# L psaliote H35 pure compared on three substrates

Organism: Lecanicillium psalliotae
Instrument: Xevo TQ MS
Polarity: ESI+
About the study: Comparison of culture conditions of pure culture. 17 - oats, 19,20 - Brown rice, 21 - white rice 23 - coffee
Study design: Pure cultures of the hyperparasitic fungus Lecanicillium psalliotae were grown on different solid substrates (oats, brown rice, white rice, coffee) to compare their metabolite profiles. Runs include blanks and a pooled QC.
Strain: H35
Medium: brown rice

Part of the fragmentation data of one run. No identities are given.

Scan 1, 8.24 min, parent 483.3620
strong (>30%): 445.3059 483.3662
medium (5-30%): 273.2539 413.2727 427.2423 429.2554 446.3104
weak (<5%): 163.0446 195.1030 205.1953 413.1484 443.3646

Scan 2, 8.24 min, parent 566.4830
strong (>30%): 283.2617 311.2945
medium (5-30%): 284.2615 312.2986 519.4299 525.3544
weak (<5%): 73.0646 82.0743 107.0882 145.1027 202.1310 257.1342 311.1516 313.3019 415.2408 525.4042 526.3699

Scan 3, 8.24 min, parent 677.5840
strong (>30%): 110.0739 189.1427 339.2553 339.2924 340.2533 341.2424 395.2796 617.5005
medium (5-30%): 112.0340 153.0911 161.2109 261.2142 308.2404 325.1309 335.2628 339.2410 425.2522 675.7703

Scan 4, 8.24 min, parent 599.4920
strong (>30%): 599.4858
medium (5-30%): 121.1020 177.1252 213.1570 317.2465 319.2231 320.2300
weak (<5%): 81.0744 147.1224 151.0754 230.2101 279.2057 287.2353 319.2390 430.1270 459.2926 559.4323 560.2593

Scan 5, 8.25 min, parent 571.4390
strong (>30%): 171.1179 195.1196 277.2185 307.2261 317.2464 331.2675 335.2574 343.2573 369.3100 426.3309 461.2431 515.3235 516.3489 530.2948 535.0526 540.4401 553.4250 561.7885

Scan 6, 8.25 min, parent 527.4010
strong (>30%): 133.0906 151.1199 175.1067 193.1218 217.0478 263.1062 347.1678 415.2447 429.2551 429.2889 439.2395 471.3050 485.3120 485.3602 489.3404 498.3627
medium (5-30%): 447.8063 455.3240

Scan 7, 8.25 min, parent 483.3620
strong (>30%): 445.3073 483.3600
medium (5-30%): 151.0715 177.1147 289.1487 328.3147 335.1223 428.2289 429.2482 429.2621 430.2646 445.2809 446.3201
weak (<5%): 164.1079 165.0855 318.1441 446.2875 467.3857

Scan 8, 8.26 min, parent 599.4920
strong (>30%): 133.0876 173.1336 247.2044 259.2205 306.2701 319.2163 319.2321 320.2259 513.3755 553.2686
medium (5-30%): 89.0577 113.0859 118.0671 306.2863 462.3685 557.4541 558.2897 583.5363

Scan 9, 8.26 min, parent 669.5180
strong (>30%): 89.0558 93.0673 177.0590 184.0760 228.1306 241.1404 307.7233 317.2074 318.2700 327.2281 429.2322 491.3875 499.3331 553.3842 587.2391 631.3221 631.4000 636.5773

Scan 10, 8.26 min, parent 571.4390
strong (>30%): 81.0671 89.0596 109.1084 119.0890 123.1138 145.0594 221.1263 257.1857 362.0087 395.3867 413.3330 417.3169 459.6967 465.3752 485.4582 499.2944 533.4934 555.4417

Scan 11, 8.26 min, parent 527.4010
strong (>30%): 95.0812 309.1065 403.3177 429.2707 430.2690 430.2922 448.3116 474.2677 486.3060 487.3856 489.3593 498.3491 510.4030
medium (5-30%): 123.1169 151.0794 170.1068 271.1386 507.2203

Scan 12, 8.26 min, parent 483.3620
strong (>30%): 429.2560 430.2498 445.3101 483.3612
medium (5-30%): 89.0564 283.1726 297.2178 359.0807 373.2050 374.2128 441.3234 443.2978 446.2989 446.3192
weak (<5%): 283.2113 380.9513 443.3349 467.3512
